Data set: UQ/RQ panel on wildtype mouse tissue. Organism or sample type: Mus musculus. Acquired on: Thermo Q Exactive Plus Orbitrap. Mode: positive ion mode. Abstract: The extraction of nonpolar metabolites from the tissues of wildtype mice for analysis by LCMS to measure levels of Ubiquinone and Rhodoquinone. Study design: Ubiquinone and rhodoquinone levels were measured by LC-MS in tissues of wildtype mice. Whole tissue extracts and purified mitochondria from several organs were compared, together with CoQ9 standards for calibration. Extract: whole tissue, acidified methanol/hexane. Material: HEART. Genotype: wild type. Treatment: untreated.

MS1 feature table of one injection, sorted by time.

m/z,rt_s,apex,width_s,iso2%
604.609,397,1.3e4,36,-
786.596,397,1.2e4,17,-
961.706,397,1.1e4,9,-
891.698,397,2.8e4,13,-
624.597,397,2.1e4,38,-
643.361,397,1.8e4,10,-
905.622,397,1.8e4,6,-
927.700,397,1.6e4,12,-
887.684,397,1.6e4,7,-
866.701,397,1.5e4,11,-
951.661,397,1.4e4,16,-
928.719,397,1.4e4,5,-
845.615,397,1.3e4,10,-
787.587,397,1.2e4,10,-
993.664,397,1.1e4,8,-
698.659,398,2.1e4,30,-
836.584,398,1.8e4,46,-
750.525,398,1.6e4,47,-
665.629,398,1.6e4,26,-
905.634,398,1.3e4,12,-
675.501,398,1.2e4,4,-
944.731,398,1.1e4,11,-
775.579,399,1.7e4,5,-
647.463,399,1.4e4,6,-
814.657,399,1.2e4,9,-
657.506,399,1.2e4,6,-
829.653,399,1.2e4,6,-
862.591,399,1.1e4,4,-
868.710,400,1.9e4,9,-
855.675,400,1.8e4,7,-
716.556,400,1.6e4,7,-
830.649,400,1.2e4,8,-
792.560,400,1.6e4,4,-
982.787,400,1.2e4,5,-
694.635,401,2.3e4,14,-
770.741,401,1.5e4,7,-
997.766,402,2.3e4,8,-
908.681,402,2.2e4,6,-
882.659,402,2.1e4,10,-
976.843,402,2.0e4,3,-
887.713,402,1.5e4,4,-
914.735,402,1.4e4,6,-
731.422,402,1.1e4,20,-
861.606,402,1.7e4,15,-
642.510,402,1.5e4,39,-
967.655,402,1.4e4,4,-
751.521,402,1.3e4,14,-
617.469,402,1.2e4,4,-
951.844,403,2.6e4,3,-
981.793,403,1.6e4,7,-
887.696,403,1.2e4,7,-
974.750,403,1.2e4,28,-
842.677,403,1.1e4,12,-
775.570,403,1.5e4,8,-
881.639,404,2.8e4,9,-
652.627,404,1.6e4,31,-
618.628,404,1.4e4,39,-
924.792,405,2.4e4,5,-
787.587,405,1.2e4,9,-
687.401,405,1.1e4,22,-
871.733,405,1.7e4,6,-
649.437,406,2.3e4,26,-
930.763,406,2.2e4,4,-
744.579,406,1.3e4,67,-
865.675,406,1.3e4,9,-
705.508,407,1.3e4,20,-
889.663,407,1.3e4,10,-
611.608,407,1.2e4,4,-
964.710,407,2.0e4,7,-
940.737,407,1.7e4,6,-
676.446,407,1.6e4,8,-
967.678,407,1.1e4,6,-
793.570,408,1.6e4,4,-
990.735,408,1.3e4,10,-
677.464,408,2.5e4,14,-
940.757,408,2.1e4,4,-
602.523,408,1.8e4,7,-
963.716,409,2.1e4,14,-
774.580,409,1.2e4,129,-
817.448,410,2.7e4,9,-
899.745,410,2.0e4,4,-
723.509,410,1.4e4,12,-
749.543,410,1.2e4,4,-
652.446,410,1.2e4,13,-
907.762,411,2.4e4,6,-
793.559,411,1.4e4,3,-
940.254,411,1.2e4,7,-
887.687,411,1.2e4,3,-
939.732,412,2.9e4,28,-
817.471,412,2.3e4,14,-
933.679,412,2.3e4,8,-
964.718,412,1.8e4,13,-
941.742,412,1.8e4,9,-
944.720,412,1.4e4,22,-
633.451,412,1.3e4,60,-
653.452,412,1.3e4,7,-
670.420,412,1.2e4,7,-
673.510,412,1.2e4,12,-
714.451,412,1.1e4,7,-
651.443,412,1.5e4,14,-
614.481,412,1.3e4,7,-
658.515,413,1.5e4,14,-
927.249,413,1.4e4,7,-
785.594,413,1.1e4,7,-
791.548,413,2.2e4,36,-
876.261,413,1.2e4,8,-
659.512,413,1.1e4,43,-
749.529,413,1.1e4,7,-
817.445,414,2.9e4,8,-
886.702,414,2.6e4,63,-
649.437,414,2.5e4,12,-
891.686,414,2.4e4,14,-
951.671,414,2.4e4,12,-
610.598,414,2.3e4,13,-
928.704,414,2.1e4,17,-
819.591,414,2.1e4,18,-
693.465,414,2.1e4,17,-
927.694,414,1.9e4,18,-
940.745,414,1.9e4,14,-
887.720,414,1.8e4,8,-
801.601,414,1.6e4,39,-
643.369,414,1.6e4,28,-
788.609,414,1.5e4,71,-
836.581,414,1.5e4,25,-
953.704,414,1.4e4,5,-
773.561,414,1.2e4,3,-
746.553,414,1.2e4,5,-
814.642,414,1.2e4,17,-
864.628,414,1.2e4,17,-
855.752,415,2.3e4,7,-
732.549,415,1.7e4,62,-
822.754,415,1.7e4,8,-
827.727,416,2.9e4,5,-
874.260,416,1.6e4,6,-
683.433,416,1.6e4,119,-
642.516,416,1.5e4,6,-
983.813,416,1.3e4,7,-
661.495,416,1.2e4,19,-
635.462,416,1.7e4,28,-
840.668,416,1.2e4,9,-
844.702,418,1.6e4,5,-
838.607,418,1.3e4,9,-
802.603,418,1.1e4,4,-
677.474,418,1.6e4,6,-
639.421,418,1.5e4,15,-
645.507,418,1.1e4,12,-
957.804,419,1.8e4,5,-
967.675,419,1.1e4,7,-
857.665,419,1.7e4,11,-
952.828,419,1.5e4,8,-
762.561,419,1.4e4,15,-
723.501,419,1.4e4,4,-
879.609,420,2.0e4,4,-
924.776,420,1.9e4,8,-
787.595,420,1.6e4,6,-
905.604,420,1.2e4,4,-
973.761,421,2.7e4,17,-
611.615,421,1.2e4,12,-
941.710,421,2.0e4,14,-
679.471,421,1.9e4,4,-
727.462,421,1.6e4,60,-
837.592,421,1.5e4,66,-
707.474,421,1.4e4,9,-
721.497,421,1.4e4,32,-
686.543,421,1.3e4,28,-
757.452,421,1.3e4,12,-
840.658,421,1.2e4,5,-
796.541,421,1.2e4,15,-
900.796,421,1.1e4,10,-
945.720,423,1.6e4,6,-
889.650,423,1.6e4,12,-
635.455,423,1.5e4,6,-
639.409,423,1.4e4,12,-
629.493,423,1.2e4,31,-
855.635,423,1.1e4,4,-
974.762,423,1.8e4,10,35
658.511,423,1.7e4,45,-
775.576,423,1.7e4,25,-
865.674,423,1.6e4,60,-
699.408,423,1.6e4,46,94
845.606,423,1.1e4,7,-
817.471,424,2.2e4,80,-
892.693,424,2.2e4,86,-
938.729,424,2.1e4,4,-
605.524,424,1.9e4,8,-
880.599,424,1.7e4,3,-
945.729,424,1.6e4,23,-
866.689,424,1.4e4,28,-
793.571,424,1.2e4,20,-
673.509,424,1.2e4,6,-
886.698,424,2.5e4,10,-
863.616,424,2.3e4,107,-
882.662,424,1.8e4,12,-
774.435,424,1.5e4,6,-
967.664,424,1.5e4,7,-
929.713,424,1.4e4,17,-
865.668,424,1.4e4,5,-
801.604,424,1.4e4,5,-
846.619,424,1.3e4,15,-
731.561,424,1.1e4,4,-
